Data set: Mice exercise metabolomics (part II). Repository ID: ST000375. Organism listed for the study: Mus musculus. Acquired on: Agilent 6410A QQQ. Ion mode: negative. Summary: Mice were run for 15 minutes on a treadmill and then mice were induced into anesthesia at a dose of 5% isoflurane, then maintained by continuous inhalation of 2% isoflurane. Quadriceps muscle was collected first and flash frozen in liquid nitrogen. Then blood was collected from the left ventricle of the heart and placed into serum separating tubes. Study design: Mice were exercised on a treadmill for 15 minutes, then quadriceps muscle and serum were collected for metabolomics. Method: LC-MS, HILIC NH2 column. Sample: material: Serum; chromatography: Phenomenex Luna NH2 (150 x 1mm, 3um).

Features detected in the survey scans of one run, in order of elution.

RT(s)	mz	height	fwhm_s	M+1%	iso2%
237	230.995	2.9e3	14	-	-
237	135.045	2.4e3	16	-	-
237	212.090	1.9e3	31	-	-
237	95.014	1.5e3	36	-	-
238	321.241	6.4e3	11	21	-
238	507.278	4.2e3	9	-	-
238	355.204	2.7e3	10	-	-
238	193.055	1.7e3	6	-	-
238	322.244	1.3e3	14	-	-
239	161.045	6.0e3	32	-	-
239	499.291	3.3e3	10	-	-
239	230.998	2.5e3	15	-	-
239	302.221	2.2e3	20	-	-
239	405.249	1.9e3	12	-	-
239	121.032	1.3e3	11	-	-
240	230.013	5.6e3	10	-	-
240	530.301	2.7e3	39	-	-
240	457.277	1.9e3	4	-	-
240	541.105	1.3e3	7	-	-
240	357.202	1.3e3	9	-	-
241	71.015	4.0e3	32	-	-
241	457.205	1.6e3	8	-	-
241	235.178	1.5e3	30	-	-
241	281.139	1.4e3	6	-	-
242	350.027	5.7e3	8	24	-
242	270.249	2.1e3	6	-	-
242	291.201	1.6e3	8	-	-
243	820.564	1.7e3	44	56	-
243	427.220	1.7e3	8	-	-
244	199.008	2.9e3	21	-	-
244	243.197	2.9e3	10	-	-
244	157.123	2.8e3	35	-	-
244	383.293	1.5e3	6	-	-
244	412.285	1.5e3	5	-	-
245	554.340	2.0e3	52	-	-
245	153.030	1.8e3	28	-	-
246	411.186	4.1e3	10	29	-
246	143.036	3.8e3	36	-	-
246	283.030	2.3e3	10	-	-
246	818.560	1.7e3	57	-	-
246	457.284	1.4e3	6	-	-
247	299.202	5.0e3	10	24	-
247	547.169	2.3e3	25	28	-
247	816.559	1.8e3	46	-	-
247	143.107	1.8e3	25	-	-
247	412.289	1.7e3	6	-	-
247	212.001	1.5e3	9	-	-
248	378.100	3.3e3	19	-	-
248	115.076	1.5e3	24	-	-
248	475.295	1.3e3	11	-	-
249	792.532	2.2e3	44	-	-
249	415.320	1.9e3	12	39	-
249	411.291	1.8e3	12	-	-
249	555.150	1.4e3	25	-	-
249	387.187	1.3e3	7	-	-
250	101.025	4.7e3	33	-	-
250	379.235	4.2e3	11	-	-
250	465.286	3.3e3	10	34	-
251	204.002	2.7e3	11	-	-
251	311.218	1.5e3	9	-	-
252	293.208	2.7e3	5	-	-
252	213.018	2.6e3	14	-	-
252	375.217	2.5e3	15	-	-
254	239.166	3.7e3	10	-	-
256	318.067	2.6e3	8	-	-
256	197.808	2.0e3	33	-	-
257	195.813	1.3e3	9	-	-
258	125.024	6.6e3	9	7	-
258	497.122	5.9e3	10	24	33
258	319.056	5.0e3	10	20	-
258	205.984	3.4e3	8	-	-
258	330.059	1.4e3	10	-	-
260	185.155	6.0e3	13	17	-
260	271.228	5.5e3	25	20	-
260	284.099	1.7e3	8	-	-
261	431.316	4.6e3	10	32	-
261	399.114	1.3e3	27	-	-
262	157.036	1.8e3	34	-	-
263	236.106	3.2e3	11	-	-
263	209.117	2.0e3	11	-	-
264	221.154	4.5e3	12	-	-
264	329.152	3.9e3	11	24	-
264	269.228	1.6e3	10	-	-
264	244.067	1.4e3	48	-	-
265	220.142	3.0e3	9	-	-
265	249.037	2.1e3	11	-	-
265	337.237	1.3e3	15	-	-
267	996.012	5.1e3	16	-	-
267	805.987	4.8e3	23	-	-
267	157.087	4.0e3	16	13	-
267	189.997	2.2e3	13	-	-
267	982.998	1.7e3	15	-	-
267	1040.043	1.6e3	3	-	-
267	219.138	1.5e3	14	-	-
267	367.036	1.3e3	11	-	-
268	135.008	2.2e3	10	-	-
268	208.071	1.7e3	47	-	-
268	143.106	1.5e3	16	-	-
268	195.811	1.5e3	25	-	-
269	135.009	2.0e3	10	-	-
269	241.215	1.5e3	14	-	-
270	359.222	2.1e3	17	-	-
271	157.120	3.1e3	13	-	-
272	180.102	2.3e3	12	-	-
272	175.109	2.0e3	9	-	-
273	249.150	3.2e3	10	-	-
274	144.065	1.4e3	14	-	-
275	411.200	2.6e3	19	27	-
275	209.117	1.6e3	8	-	-
276	315.255	6.4e3	13	22	-
276	545.204	2.0e3	19	40	-
277	176.045	1.9e3	86	-	-
278	174.992	2.6e3	7	-	-
278	193.054	2.3e3	49	-	-
278	231.018	1.9e3	6	-	-
278	238.971	1.5e3	7	-	-
279	201.152	1.7e3	13	-	-
279	375.216	1.5e3	18	-	-
280	88.041	3.5e3	48	-	-
280	163.078	2.4e3	8	-	-
280	352.224	2.0e3	22	-	-
281	183.103	2.0e3	12	-	-
281	318.097	1.4e3	23	-	-
282	232.029	3.3e3	17	-	-
282	115.066	2.8e3	10	-	-
283	371.195	2.1e3	18	-	-
283	208.073	1.8e3	53	-	-
283	293.076	1.3e3	42	-	-
284	313.238	4.0e3	11	23	-
284	213.151	4.0e3	29	16	-
284	372.116	2.3e3	9	-	-
284	353.231	1.9e3	23	32	-
284	253.140	1.3e3	9	-	-
285	397.223	5.6e3	11	24	-
285	487.327	4.6e3	12	31	17
285	190.050	3.3e3	23	-	-
285	220.121	2.9e3	22	-	-
285	373.185	1.6e3	32	-	-
285	144.060	1.4e3	6	-	-
286	369.178	2.0e3	19	-	-
286	483.293	2.0e3	17	26	-
286	349.210	1.7e3	7	25	-
288	1177.725	2.2e3	12	68	-
288	191.108	1.5e3	17	-	-
288	367.151	1.3e3	13	-	-
289	167.108	6.2e3	24	15	-
289	465.278	3.6e3	11	30	36
289	344.136	3.2e3	15	-	-
289	347.259	1.4e3	15	27	-
290	425.183	5.9e3	11	26	10
290	276.002	4.0e3	9	-	-
290	834.530	2.1e3	11	55	-
290	836.543	2.1e3	11	53	-
290	421.177	1.6e3	17	-	-
290	838.560	1.6e3	11	60	-
290	125.015	1.6e3	13	-	-
291	132.046	3.1e3	10	-	-
291	274.046	1.7e3	8	-	-
291	469.104	1.6e3	9	-	-
291	242.015	1.5e3	11	-	-
292	373.110	2.2e3	9	-	-
292	333.207	2.1e3	23	-	-
292	475.327	1.9e3	10	-	-
292	211.136	1.6e3	23	-	-
292	369.173	1.5e3	8	-	-
292	269.962	1.5e3	8	-	-
293	325.179	2.2e3	14	-	-
293	243.073	2.0e3	8	-	-
294	171.011	4.5e3	12	-	-
294	222.115	2.8e3	10	-	-
294	211.133	2.0e3	10	-	-
295	121.103	3.9e3	10	-	-
295	283.030	3.9e3	9	18	-
295	383.149	3.4e3	17	29	-
295	808.513	3.2e3	8	49	-
295	227.999	2.7e3	11	-	-
295	1149.691	2.4e3	11	69	-
295	144.065	1.6e3	17	-	-
296	429.177	1.5e3	5	-	-
296	342.154	1.3e3	20	-	-
297	207.013	5.9e3	9	18	-
297	142.068	3.1e3	20	-	-
297	443.282	3.1e3	11	30	-
297	311.224	2.8e3	10	23	-
298	261.049	5.9e3	22	18	-
298	381.156	3.9e3	12	33	-
298	293.099	3.6e3	9	-	-
298	311.222	3.3e3	10	-	-
298	218.998	2.9e3	13	-	-
298	155.108	1.4e3	13	-	-
298	390.149	1.4e3	8	-	-
299	407.174	3.5e3	16	38	-
299	285.101	3.3e3	114	-	-
299	225.072	1.8e3	27	-	-
300	432.312	5.8e3	11	44	-
300	260.026	5.2e3	10	-	-
300	786.531	3.8e3	11	47	-
300	364.188	3.0e3	22	-	-
300	1123.677	2.6e3	11	68	28
300	220.077	1.7e3	11	-	-
300	375.219	1.6e3	21	-	-
301	126.906	5.2e3	7	-	-
301	556.330	3.7e3	9	45	-
301	157.085	2.6e3	31	-	-
301	460.187	2.6e3	22	-	-
301	485.233	1.5e3	6	-	-
302	643.291	3.1e3	9	36	-
302	645.305	2.3e3	10	33	-
302	375.289	2.1e3	10	-	-
302	243.078	1.6e3	12	-	-
302	466.275	1.3e3	11	-	-
303	181.992	6.0e3	9	18	-
303	263.042	2.3e3	10	-	-
304	181.994	5.8e3	9	18	-
304	430.298	2.5e3	9	-	-
304	280.991	1.9e3	20	-	-
304	290.161	1.8e3	10	-	-
304	1050.059	1.7e3	11	-	-
304	341.120	1.6e3	12	-	-
305	171.103	3.3e3	10	-	-
305	1167.702	3.3e3	9	57	35
305	755.388	1.7e3	69	47	-
305	473.312	1.5e3	12	-	-
305	248.054	1.4e3	10	-	-
305	445.189	1.3e3	9	-	-
306	110.977	4.7e3	7	-	-
306	183.103	1.7e3	13	-	-
307	294.070	5.4e3	12	-	-
307	377.086	5.1e3	69	-	-
307	365.206	2.1e3	14	-	-
307	677.250	1.9e3	8	-	-
307	429.185	1.7e3	9	-	-
307	367.208	1.7e3	23	-	-
307	263.049	1.5e3	13	-	-
307	113.097	1.3e3	8	-	-
308	249.036	3.7e3	48	-	-
308	314.105	2.7e3	7	-	-
308	485.311	2.6e3	14	-	-
308	205.088	2.2e3	10	-	-
308	245.083	2.1e3	7	-	-
308	389.266	1.9e3	16	34	-
308	375.214	1.4e3	13	-	-
309	227.998	6.1e3	7	-	-
309	351.218	6.0e3	10	-	-
309	379.085	2.3e3	32	20	-
309	503.325	1.6e3	8	-	-
310	433.298	2.8e3	5	-	-
310	200.130	2.4e3	9	-	-
310	149.048	2.2e3	21	-	-
310	353.234	1.6e3	22	-	-
311	220.119	3.6e3	35	-	-
311	171.007	2.5e3	56	-	-
311	243.083	1.9e3	51	-	-
311	391.211	1.8e3	21	-	-
312	145.088	2.8e3	6	-	-
312	93.035	2.5e3	9	-	-
312	471.304	1.8e3	15	-	-
312	274.059	1.6e3	15	-	-
312	187.119	1.4e3	11	-	-
312	270.209	1.4e3	8	-	-
312	203.998	1.4e3	6	-	-
312	505.342	1.3e3	17	-	-
313	385.233	2.3e3	8	-	-
313	414.213	2.0e3	6	-	-
314	569.266	2.2e3	6	-	-
314	404.106	2.2e3	15	-	-
315	239.078	3.0e3	24	-	-
315	982.996	2.1e3	37	24	-
315	146.966	1.3e3	8	-	-
316	222.993	5.5e3	9	14	-
316	209.082	4.9e3	10	16	-
316	319.092	3.2e3	5	-	-
316	252.044	2.9e3	10	-	-
316	462.179	1.9e3	8	-	-
316	369.227	1.4e3	18	-	-
316	223.093	1.4e3	6	-	-
317	229.155	6.5e3	10	15	-
317	431.316	5.6e3	11	30	21
317	497.278	4.7e3	8	-	-
317	176.047	1.9e3	38	-	-
317	213.015	1.5e3	13	-	-
318	509.288	2.8e3	9	36	-
318	229.089	2.0e3	7	-	-
318	197.080	1.3e3	11	-	-
319	446.292	6.0e3	11	33	-
319	199.078	3.3e3	10	-	-
320	465.250	5.9e3	13	29	-
320	173.067	3.6e3	8	-	-
320	158.039	2.5e3	10	-	-
320	229.087	1.9e3	12	-	-
320	389.270	1.7e3	8	-	-
320	218.997	1.6e3	13	-	-
320	187.111	1.6e3	8	-	-
320	317.119	1.3e3	42	-	-
322	130.059	3.6e3	5	-	-
322	367.210	2.0e3	14	30	-
323	149.060	3.2e3	11	-	-
323	187.007	1.3e3	11	-	-
324	316.117	6.4e3	90	-	-
325	331.171	6.2e3	11	-	-
328	217.031	4.2e3	50	-	-
328	138.054	3.8e3	12	-	-
328	269.151	3.2e3	12	23	-
328	171.082	2.0e3	19	-	-
328	293.078	1.7e3	27	-	-
329	402.212	1.3e3	14	-	-
330	243.175	2.1e3	15	-	-
330	385.175	1.3e3	7	-	-
332	514.286	3.0e3	14	37	-
332	230.988	1.6e3	48	-	-
335	198.072	3.2e3	35	-	-
335	92.929	1.4e3	57	-	-
336	209.078	1.4e3	15	-	-
337	236.093	3.0e3	13	20	-
337	506.266	2.5e3	15	38	-
337	484.280	1.7e3	16	-	-
340	177.129	2.2e3	13	-	-
341	331.170	2.2e3	14	-	-
342	293.076	1.7e3	23	-	-
343	392.288	2.0e3	32	28	-
344	127.052	3.8e3	70	-	-
344	463.230	2.0e3	103	-	-
345	318.098	2.3e3	68	-	-
346	208.071	1.3e3	12	-	-
347	202.109	1.6e3	25	-	-
349	427.261	2.7e3	44	38	-
353	274.053	2.2e3	23	24	-
355	165.043	5.0e3	26	-	-
355	263.127	1.3e3	5	-	-
356	173.093	3.9e3	33	-	-
357	508.274	2.1e3	45	-	-
361	249.037	6.1e3	70	-	-
361	248.043	2.2e3	31	-	-
362	208.935	2.7e3	33	-	-
363	263.053	1.9e3	38	-	-
363	325.019	1.3e3	10	-	-
364	242.178	1.8e3	9	-	-
364	210.933	1.3e3	21	-	-
365	172.958	1.8e3	126	-	-
365	195.811	1.6e3	75	-	-
366	197.807	2.2e3	154	-	-
366	168.077	1.6e3	31	-	-
366	263.128	1.5e3	30	-	-
368	267.073	5.0e3	33	14	-
370	261.057	4.6e3	81	16	-
371	134.895	2.8e3	123	-	-
371	127.050	1.6e3	13	-	-
371	427.257	1.6e3	33	-	-
371	331.170	1.3e3	4	-	-
374	294.066	1.7e3	20	-	-
376	190.053	1.7e3	22	-	-
377	193.054	2.1e3	140	-	-
380	195.808	1.3e3	15	-	-
381	78.917	3.2e3	88	-	-
382	208.932	1.6e3	39	-	-
382	208.066	1.3e3	10	-	-
384	157.119	2.1e3	9	-	-
384	177.026	1.6e3	5	-	-
384	148.040	1.4e3	30	-	-
384	321.043	1.3e3	17	-	-
385	241.118	4.1e3	27	-	-
387	290.987	3.0e3	8	-	-
387	203.048	2.3e3	12	-	-
388	290.988	2.9e3	89	-	-
388	134.059	2.6e3	20	-	-
390	292.986	3.1e3	40	-	-
390	176.043	2.5e3	48	-	-
390	163.038	2.2e3	27	-	-
392	238.025	2.7e3	32	-	-
395	166.017	2.4e3	18	-	-
395	208.070	1.6e3	78	-	-
396	177.035	1.5e3	8	-	-
396	333.206	1.5e3	40	-	-
397	195.809	1.6e3	53	-	-
398	185.096	1.4e3	14	-	-
399	279.231	1.3e3	55	-	-
400	219.079	1.7e3	42	-	-
402	195.807	1.3e3	12	-	-
403	115.074	1.6e3	86	-	-
404	130.058	1.4e3	9	-	-
405	171.135	1.5e3	9	-	-
407	199.803	1.3e3	29	-	-
408	157.122	2.3e3	31	20	-
408	168.075	1.5e3	51	-	-
408	417.072	1.3e3	133	-	-
409	145.061	3.9e3	20	-	-
409	114.055	1.6e3	36	-	-
412	184.095	1.6e3	14	-	-
417	181.967	5.4e3	21	-	-
417	292.987	2.6e3	24	-	-
418	79.956	1.4e3	37	-	-
419	181.963	5.3e3	44	-	-
419	171.137	1.7e3	20	-	-
420	273.002	1.5e3	21	-	-
421	521.032	1.4e3	21	-	-
424	286.978	1.3e3	25	-	-
425	184.097	2.0e3	24	-	-
426	345.080	1.3e3	8	-	-
428	529.235	1.3e3	59	-	-
429	508.285	3.6e3	61	38	-
